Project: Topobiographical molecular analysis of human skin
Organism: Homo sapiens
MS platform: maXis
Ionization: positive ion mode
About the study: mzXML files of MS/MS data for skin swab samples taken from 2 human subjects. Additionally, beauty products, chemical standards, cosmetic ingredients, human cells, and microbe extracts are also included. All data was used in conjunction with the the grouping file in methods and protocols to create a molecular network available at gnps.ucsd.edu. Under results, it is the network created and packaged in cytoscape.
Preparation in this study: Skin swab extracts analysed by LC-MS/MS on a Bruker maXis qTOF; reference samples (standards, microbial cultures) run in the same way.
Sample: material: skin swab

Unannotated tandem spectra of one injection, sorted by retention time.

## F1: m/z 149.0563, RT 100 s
Vs, > 50 %: 149.0578. S, 20–50 %: 105.0315. M, 5–20 %: 93.0666, 100.9307, 106.0379, 107.0838, 113.9616, 117.0384, 127.0496, 132.0026, 132.0779, 133.0507, 137.0361, 139.0520.

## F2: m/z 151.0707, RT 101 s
Vs, > 50 %: 149.0569. S, 20–50 %: 105.0321. M, 5–20 %: 91.0562, 106.0371, 110.0074, 111.0766, 123.0822, 124.9963, 130.0453, 131.0471, 132.0016, 133.0668, 134.0064, 136.0533, 138.0480, 139.0566, 142.0619, 148.9200, 149.0247, 151.0745.

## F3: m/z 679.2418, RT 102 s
Vs, > 50 %: 337.1033, 365.1333. S, 20–50 %: 366.1385. M, 5–20 %: 290.9947, 338.1102, 351.6779, 353.1073, 367.1320, 468.5645, 476.1522, 563.6247. W, ≤ 5 %: 233.0338, 277.1331, 318.0710, 329.1580, 344.1573, 357.9244, 399.1595, 427.9792, 495.0916, 524.0726, 552.2881, 558.9991, 574.5283.

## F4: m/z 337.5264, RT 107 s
Vs, > 50 %: 129.1073, 141.1133, 197.0956, 223.1006, 255.7988, 283.1763, 296.0735, 311.9911, 319.1667. S, 20–50 %: 112.0889, 132.9728, 169.1819, 171.1062, 198.1262, 211.0263, 219.1318, 223.1497, 225.1678, 228.0530, 237.0634, 239.1280, 241.0534, 255.1378, 265.1422, 271.1160, 277.0736, 286.0945, 297.1555, 324.2135, 335.1767, 335.2021, 335.2313.

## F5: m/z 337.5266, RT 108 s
Vs, > 50 %: 129.1023, 197.0991, 335.2220. S, 20–50 %: 105.0403, 112.0847, 120.0777, 139.0847, 149.0555, 154.1080, 168.1078, 179.0582, 197.1255, 198.1121, 214.1158, 232.0939, 241.1367, 246.0612, 249.0925, 249.1772, 252.1297, 259.0779, 272.0988, 292.0742, 292.1217, 299.2084, 300.2281, 311.6750, 314.7255, 315.7033, 324.1525, 325.2057, 330.6602, 331.8145, 331.8498, 335.1006, 335.3331.

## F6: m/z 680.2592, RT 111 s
Vs, > 50 %: 337.1032, 365.1342. S, 20–50 %: 366.1387. M, 5–20 %: 338.1054, 367.1425. W, ≤ 5 %: 203.1530, 293.1014, 301.1721, 676.5966.

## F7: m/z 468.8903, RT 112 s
Vs, > 50 %: 468.8969. S, 20–50 %: 291.0867, 355.1570. M, 5–20 %: 124.0378, 129.1011, 137.0523, 139.0392, 147.0794, 159.0775, 177.1029, 184.0677, 187.0751, 209.1359, 239.1471, 258.1379, 265.0482, 284.0869, 287.0782, 289.0985, 299.6970, 305.2397, 310.1920, 315.0713, 323.0963, 329.6776, 331.1122, 390.2083, 395.8141, 396.2176, 410.4436, 453.1446, 461.4220, 461.8449, 463.2123, 463.4571, 467.1312.

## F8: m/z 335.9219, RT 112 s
Vs, > 50 %: 86.8911, 105.0349, 106.0423, 129.0654, 129.0971, 136.0904, 150.0617, 181.0817, 220.1541, 221.0725, 253.0890, 261.2489, 280.1215, 294.1198, 316.1267, 326.9290, 331.6742, 331.9195, 335.9226. S, 20–50 %: 111.0934, 116.0703, 127.0339, 134.0406, 149.0608, 169.0888, 210.1693, 211.1042, 219.1228, 227.1231, 228.1039, 270.1424, 279.0859, 281.1724, 287.0536, 321.0208.

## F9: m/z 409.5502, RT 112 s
Vs, > 50 %: 129.0991. S, 20–50 %: 110.0731, 128.0722, 142.1046, 149.0559, 151.0358, 151.0872, 157.0987, 197.0446, 197.0998, 198.1154, 205.0847, 222.1172, 225.1060, 234.0753, 237.0847, 240.1290, 251.1205, 265.9909, 267.1304, 267.1693, 271.0733, 277.0735, 290.1711, 293.1591, 314.1790, 315.1948, 321.1298, 332.1464, 347.0698, 354.1766, 370.6895, 392.2207, 397.7744, 404.1961, 407.7292.

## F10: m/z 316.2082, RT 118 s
Vs, > 50 %: 149.0589. S, 20–50 %: 105.0326, 316.2101. M, 5–20 %: 106.0397, 150.0635, 153.0929, 175.1057, 177.0902, 183.0927, 193.0933, 199.1809, 216.1176, 260.1457, 312.0515. W, ≤ 5 %: 99.0441, 102.0925, 103.0509, 116.9932, 135.1181, 148.9128, 176.0887, 178.0912, 182.9743, 227.1771, 233.0763, 242.0453, 242.0793, 242.1319, 249.1020, 258.0774, 267.1141, 275.0850, 281.0991, 297.0322.

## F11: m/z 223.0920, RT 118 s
Vs, > 50 %: 223.0934. M, 5–20 %: 207.1367, 221.0779. W, ≤ 5 %: 98.9807, 107.0138, 115.0563, 117.0362, 121.0557, 123.0390, 131.0789, 133.0690, 137.0616, 137.0872, 138.9652, 143.0684, 145.0418, 147.0833, 156.9943, 161.1391, 163.0705, 167.0654, 171.0645, 173.0439, 179.0715, 180.0679, 182.9635, 185.1537, 190.1320, 191.1092, 192.0807, 193.0794, 194.0503, 195.0653, 203.0311, 205.0823, 207.0960.

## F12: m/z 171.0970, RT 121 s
Vs, > 50 %: 141.0536, 169.0486, 171.0977. S, 20–50 %: 111.0080. M, 5–20 %: 108.9621, 109.0253, 109.0641, 111.0416, 111.0813, 112.0489, 112.1100, 123.0761, 126.0298, 127.0810, 130.0045, 130.9424, 137.0337, 139.0285, 140.0219, 142.0542, 142.1520, 144.1024, 150.0594, 152.0737, 155.0993, 156.0988, 161.0811, 169.0888. W, ≤ 5 %: 103.0408, 110.0314, 114.0593, 114.1060, 125.0897, 131.9989, 138.0398, 167.0295.

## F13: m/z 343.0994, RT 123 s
Vs, > 50 %: 105.0325, 163.0738. S, 20–50 %: 181.0484. M, 5–20 %: 106.0352, 123.0073, 123.0424, 138.0319, 151.0359, 153.0486, 163.0375, 165.0548, 193.0449, 199.0553, 201.0783, 325.0891, 326.1027, 327.0807. W, ≤ 5 %: 93.0608, 107.0508, 108.0204, 120.0724, 150.9821, 171.1035, 182.0530, 282.0599, 285.1100, 287.0825, 310.1675, 323.1098, 323.2547, 341.1469.

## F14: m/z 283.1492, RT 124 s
Vs, > 50 %: 283.1507. M, 5–20 %: 91.0502, 95.0798, 116.0640, 123.0511, 125.0942, 130.0545, 139.0708, 141.0850, 144.0356, 148.0504, 153.1593, 158.9986, 163.0731, 171.0972, 187.1747, 202.9972, 205.0846, 217.0136, 217.1116, 221.1613, 225.0665, 235.0413, 242.0454, 244.0756, 247.0535, 249.1021, 264.1202, 265.0277, 265.1389, 265.1843, 265.2457, 267.0633, 278.1934, 281.0927, 281.1372.

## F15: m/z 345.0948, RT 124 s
Vs, > 50 %: 163.0739. S, 20–50 %: 105.0325, 193.0470. M, 5–20 %: 114.9848, 163.0336, 164.0792, 165.0517, 171.0993, 183.0685, 187.0605, 194.0477, 244.0415, 270.0728, 327.0868, 328.0800, 343.1985, 345.0897. W, ≤ 5 %: 106.0329, 123.0396, 147.0433, 149.0642, 161.0534, 167.0604, 167.1026, 177.0517, 187.1013, 253.0842, 276.0355, 280.0003, 283.0927, 285.0396, 290.1713, 312.1632, 315.0786, 321.0709, 325.1957.

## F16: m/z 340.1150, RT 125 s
Vs, > 50 %: 163.0741. S, 20–50 %: 105.0336, 338.1056. M, 5–20 %: 115.0723, 119.0126, 120.9945, 126.0633, 149.0245, 160.0759, 167.0475, 171.0946, 172.1063, 183.0604, 183.1062, 191.0956, 204.0296, 205.1301, 215.0221, 217.0384, 217.1292, 241.0381, 245.0115, 254.9950, 257.9625, 269.1065, 273.0674, 278.0774, 296.0018, 304.0877, 313.0702, 314.1476, 321.8159, 322.1020, 323.1977, 337.1036, 340.1158.

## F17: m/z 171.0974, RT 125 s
Vs, > 50 %: 171.0978. S, 20–50 %: 169.0479. M, 5–20 %: 141.0528. W, ≤ 5 %: 98.0345, 107.0426, 107.0827, 109.0267, 109.0630, 109.9396, 111.0068, 111.0419, 113.0579, 115.0402, 121.0491, 126.0277, 126.0632, 127.1101, 128.0600, 130.0070, 132.0024, 139.0365, 142.0565, 145.0610, 151.0389, 153.0928, 156.0888, 157.0594, 159.0586, 161.0351.

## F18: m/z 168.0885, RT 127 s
Vs, > 50 %: 149.1157, 168.0892. S, 20–50 %: 131.1065, 150.1210. M, 5–20 %: 103.0428, 111.0076, 112.0436, 115.0039, 117.0893, 118.0944, 119.0928, 121.0504, 123.0406, 124.0539, 130.9993, 132.0605, 134.0317, 141.0582, 147.0384, 151.1182, 166.1492. W, ≤ 5 %: 95.0487, 106.0361, 107.0817, 122.0420, 126.0297, 127.9993, 129.0156, 135.0626, 141.0896, 148.0648, 149.0608, 149.0899, 151.0310, 153.0903, 166.0671.

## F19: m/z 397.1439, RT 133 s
Vs, > 50 %: 397.1450. S, 20–50 %: 209.0770. M, 5–20 %: 97.0283, 98.9511, 101.0546, 123.0391, 137.0594, 154.0611, 163.0781, 167.0701, 167.1040, 171.0932, 177.0886, 177.1161, 179.0716, 180.9949, 184.0813, 201.0388, 201.1093, 211.0795, 216.1225, 232.0667, 234.0760, 246.9259, 265.0677, 267.0524, 276.0288, 281.1491, 299.0950, 316.0886, 324.2743, 337.1378, 348.2043, 372.8401, 377.1599, 395.1323.

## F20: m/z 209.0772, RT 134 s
Vs, > 50 %: 209.0774. S, 20–50 %: 194.0548. M, 5–20 %: 99.0435, 134.0340, 137.0639, 139.0378, 149.0593, 151.0358, 161.0564, 163.0374, 166.0604, 166.1273, 169.1198, 175.1056, 178.0602, 181.0468, 181.0840. W, ≤ 5 %: 105.0342, 108.0136, 109.0640, 111.0766, 118.0450, 133.0298, 133.0599, 137.0955, 141.0542, 145.0155, 149.0219, 150.0649, 151.0041, 151.0738, 159.0637, 166.0263, 175.0398, 177.0495, 191.0762.

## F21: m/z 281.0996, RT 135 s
Vs, > 50 %: 185.0806, 263.0892. S, 20–50 %: 127.0375, 221.0788, 223.0936, 281.0977. M, 5–20 %: 97.0302, 110.9743, 121.0229, 128.0609, 157.0648, 163.0366, 167.0654, 176.0507, 187.0717, 191.0312, 195.1014, 197.0797, 204.0749, 206.0583, 207.0603, 209.0771, 211.0538, 223.0508, 231.0683, 232.0550, 236.0977, 248.0534, 249.0716, 251.0903, 259.0242, 259.0628, 259.1035, 264.0883, 265.1456, 268.0660.

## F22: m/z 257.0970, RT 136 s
Vs, > 50 %: 257.0983. M, 5–20 %: 137.0578, 165.0876. W, ≤ 5 %: 91.0526, 99.0437, 104.0585, 105.0687, 111.0808, 123.0446, 129.0564, 131.0721, 133.0616, 135.0788, 138.0613, 145.0546, 146.0204, 147.9874, 150.0650, 151.0407, 159.0511, 163.0700, 164.0800, 166.0852, 173.1459, 189.0671, 191.1065, 199.0628, 217.0412, 221.1184, 225.0634, 225.1528, 235.0352, 237.1184, 239.1296, 241.1367, 244.0444.

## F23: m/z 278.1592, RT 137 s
Vs, > 50 %: 278.1602. S, 20–50 %: 136.0588. M, 5–20 %: 95.0410, 100.9666, 118.0666, 119.0343, 119.0841, 121.0294, 121.0535, 123.0853, 140.0783, 148.0606, 149.0184, 151.0701, 160.0601, 161.0608, 174.0444, 181.0965, 204.0749, 211.1331, 217.8768, 221.0755, 221.1139, 223.0249, 225.1494, 229.1230, 231.0108, 239.1157, 247.1008, 259.1324, 260.1094, 260.1651, 267.1173. W, ≤ 5 %: 243.1166, 248.1281, 276.1456.

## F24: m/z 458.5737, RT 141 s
Vs, > 50 %: 120.0799, 129.1000, 166.0827, 195.1172, 251.1270, 297.1590, 396.1929. S, 20–50 %: 103.0590, 137.0640, 153.0708, 214.1194, 233.0369, 235.1480, 237.0237, 241.1371, 243.1526, 252.1456, 256.1137, 263.1550, 271.1297, 273.0706, 297.1350, 305.1113, 315.2021, 320.7076, 329.1906, 332.1262, 380.9456, 393.2040, 396.2654, 406.7385, 423.1234, 432.9996, 451.0901, 456.5495, 457.0637.

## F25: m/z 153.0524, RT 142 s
Vs, > 50 %: 125.0586, 153.0534. M, 5–20 %: 93.0322, 107.0834, 110.0348, 126.0613, 137.0584. W, ≤ 5 %: 135.0396, 140.0549, 151.0355.

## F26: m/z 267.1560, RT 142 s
Vs, > 50 %: 267.1551. M, 5–20 %: 104.9976, 105.0648, 109.0991, 110.1024, 123.1229, 124.1199, 132.9911, 140.0737, 149.0915, 151.0653, 153.0929, 164.9854, 167.1066, 172.0828, 185.1105, 186.0910, 192.9746, 193.1373, 196.8996, 197.0176, 199.0452, 200.0366, 205.1187, 209.0785, 209.1138, 210.0484, 218.1499, 221.0825, 231.2346, 242.8812, 245.0208, 251.1566, 261.0607, 265.1061, 265.1380.

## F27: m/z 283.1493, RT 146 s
Vs, > 50 %: 283.1494. S, 20–50 %: 265.1360, 281.1377. M, 5–20 %: 97.0635, 104.0564, 105.0308, 125.0926, 131.0835, 141.0872, 152.0687, 165.0516, 165.0856, 169.0821, 176.1041, 189.0643, 189.1299, 191.0652, 191.1009, 194.0835, 196.0857, 205.0901, 210.0569, 214.1395, 216.0961, 219.1404, 235.0259, 238.0298, 245.1158, 249.1175, 249.1497, 257.2506, 262.0947, 266.1460, 268.0717, 268.2036, 281.1083.

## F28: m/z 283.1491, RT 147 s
Vs, > 50 %: 283.1501. M, 5–20 %: 265.1407, 281.1329. W, ≤ 5 %: 90.9479, 91.0522, 97.0664, 101.0585, 107.0467, 121.0994, 134.0686, 163.0726, 165.0568, 165.1283, 177.0844, 186.0744, 187.0565, 201.1234, 205.1158, 209.1125, 211.0949, 216.1195, 223.0872, 223.1258, 226.0009, 229.2193, 235.0930, 243.2394, 247.1352, 248.1113, 249.1460, 251.1268, 255.1250, 263.1223, 264.1094, 267.0588, 277.0835.

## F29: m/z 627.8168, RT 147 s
Vs, > 50 %: 283.1490, 627.8192. S, 20–50 %: 284.1494. M, 5–20 %: 129.1002, 202.1114, 209.1416, 225.0992, 231.0622, 247.1217, 253.0940, 254.0971, 265.1392, 267.1426, 275.1310, 300.0734, 313.1477, 325.1671, 343.1511, 365.1328, 365.1924, 366.1364, 367.1616, 369.1853, 383.0788, 390.2286, 411.7030, 412.1895, 461.2512, 480.2205, 481.2156, 505.2873, 505.5376, 514.2560, 525.1062, 572.0387, 626.2553.

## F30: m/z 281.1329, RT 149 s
Vs, > 50 %: 281.1344. M, 5–20 %: 105.0342, 112.1141, 115.0551, 137.0942, 148.9927, 149.0199, 149.1068, 149.1360, 152.0735, 171.0462, 173.0909, 174.0784, 177.0604, 189.0643, 199.0506, 202.1424, 207.1051, 217.0264, 219.1080, 221.0775, 222.0786, 222.1230, 227.1140, 233.0761, 239.0817, 242.0791, 247.1212, 251.0893, 251.1141, 261.1492, 264.1563, 265.1385, 279.0802, 279.1170, 279.1921.

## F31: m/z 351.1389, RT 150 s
Vs, > 50 %: 351.1406. M, 5–20 %: 101.0565, 123.0478, 138.0573, 149.0935, 151.0969, 152.1104, 162.0879, 167.0705, 172.1062, 173.1249, 187.1011, 196.0996, 202.1085, 205.0530, 205.1189, 209.1086, 209.1358, 214.1569, 217.0675, 228.0018, 228.1369, 237.0602, 239.0449, 249.0610, 267.0197, 269.0475, 273.0540, 273.1230, 274.1556, 277.0668, 277.1772, 285.1468, 312.2227, 330.0674, 349.2473.

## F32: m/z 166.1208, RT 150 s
Vs, > 50 %: 166.1205. S, 20–50 %: 109.0540. M, 5–20 %: 94.0396, 95.0825, 106.0362, 113.0571, 121.1025, 122.0587, 122.1035, 123.0800, 123.1184, 128.9841, 131.0857, 133.0805, 147.0359, 149.0656, 164.0771, 164.1080. W, ≤ 5 %: 123.0172.

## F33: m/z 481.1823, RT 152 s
Vs, > 50 %: 137.0587, 315.1211. S, 20–50 %: 297.1082. M, 5–20 %: 122.0355, 138.0628, 163.0729, 165.0697, 194.0667, 206.0705, 207.0422, 210.0635, 221.0575, 222.0647, 223.0753, 251.0746, 253.0770, 265.0849, 271.0952, 285.1099, 309.1082, 313.1041, 316.1244, 317.1254, 327.1185, 337.1005, 401.1312, 421.1621, 422.1578, 451.1754, 463.1715. W, ≤ 5 %: 161.0586, 167.0697, 182.0728, 227.0691, 310.1171, 446.2383.

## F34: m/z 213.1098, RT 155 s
Vs, > 50 %: 167.0690. S, 20–50 %: 135.0778, 149.0608, 163.0751, 179.0652, 195.0991, 211.1400, 213.1109. M, 5–20 %: 99.0448, 103.0547, 105.0314, 106.0371, 107.0490, 108.0446, 115.0566, 121.0633, 123.0432, 124.0493, 128.9548, 131.0526, 134.0363, 137.0581, 149.0268, 151.0771, 152.0467, 153.0921, 154.0537, 155.1008, 160.0758, 168.0672, 175.0995, 175.1346, 181.0817, 183.0738, 195.9994, 211.0921.

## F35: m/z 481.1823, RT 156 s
Vs, > 50 %: 137.0589, 315.1209. S, 20–50 %: 194.0693, 222.0659, 285.1063, 297.1122. M, 5–20 %: 122.0334, 123.0427, 138.0610, 139.0435, 151.0722, 162.0630, 165.0702, 167.0672, 182.0770, 195.0786, 211.0710, 221.0584, 225.0898, 234.0789, 237.0853, 238.0549, 239.0703, 240.0634, 251.1236, 253.0814, 253.1408, 265.0819, 266.0863, 267.0924, 283.1015, 316.1257, 421.1589, 449.1648, 451.1716, 463.1624.

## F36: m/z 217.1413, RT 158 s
Vs, > 50 %: 217.1422. S, 20–50 %: 125.0949, 154.0369. M, 5–20 %: 95.0836, 97.0993, 107.0864, 111.0473, 114.9613, 117.0396, 121.1060, 123.0759, 126.0415, 129.0657, 131.1154, 133.0652, 135.0422, 136.9849, 137.0936, 141.0259, 141.0853, 143.0875, 143.1069, 146.0589, 151.1125, 155.0759, 156.0573, 163.0376, 183.0988, 185.1206, 193.0850, 196.0845, 197.1144, 201.0642, 201.0898, 202.0546, 215.1272.

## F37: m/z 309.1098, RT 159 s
Vs, > 50 %: 211.0728, 291.0985. S, 20–50 %: 202.0751, 225.0894, 263.1052. M, 5–20 %: 96.0437, 129.0645, 152.0589, 153.0624, 154.0747, 165.0672, 168.0574, 181.0618, 190.0793, 191.0837, 194.0725, 203.0784, 207.0721, 212.0750, 215.0839, 219.0773, 223.0699, 226.0745, 228.0909, 244.0599, 245.0953, 247.0746, 249.0897, 261.0929, 265.0848, 273.0912, 274.0944, 292.1034, 307.1196, 307.1520, 309.1096.

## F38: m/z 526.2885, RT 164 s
Vs, > 50 %: 267.1508, 281.1329, 283.1462, 526.2883. S, 20–50 %: 126.0342, 137.0646, 139.9959, 161.0582, 167.0653, 175.0714, 181.0569, 199.0702, 227.0121, 238.0653, 241.0872, 251.0763, 265.1103, 268.0749, 276.0652, 282.1369, 297.0388, 297.1758, 333.1956, 335.0854, 344.1719, 365.1293, 366.1465, 396.1502, 397.2391, 432.1226, 497.1682, 497.2347, 506.5704. M, 5–20 %: 163.0755, 366.2014, 388.0443.

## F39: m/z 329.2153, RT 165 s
Vs, > 50 %: 149.0581, 329.2156. S, 20–50 %: 105.0331, 327.2128. M, 5–20 %: 104.0624, 109.0243, 109.0616, 114.1016, 119.0522, 121.1037, 123.0419, 137.0560, 137.0965, 155.0670, 177.1266, 179.0820, 182.0797, 205.1612, 207.1308, 209.1098, 210.1548, 211.2023, 222.0608, 223.0827, 225.0542, 251.1298, 259.0298, 263.0658, 270.1583, 277.0998, 295.1426, 309.1072, 310.1308, 312.1347, 327.0854, 327.1872.

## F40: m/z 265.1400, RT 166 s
Vs, > 50 %: 265.1411. M, 5–20 %: 91.0514, 105.0679, 117.0641, 119.0862, 121.0644, 128.0598, 129.0716, 142.0737, 145.0990, 146.1093, 147.0773, 157.0714, 175.0798, 187.1150, 189.0684, 193.0823, 199.1139, 204.0578, 206.1192, 221.0209, 229.1215, 230.1225, 231.1377, 247.1282, 248.1363, 263.1237. W, ≤ 5 %: 103.0549, 147.1203, 156.1086, 171.1103, 175.1082, 185.0535, 201.1304, 202.0802, 219.0863.
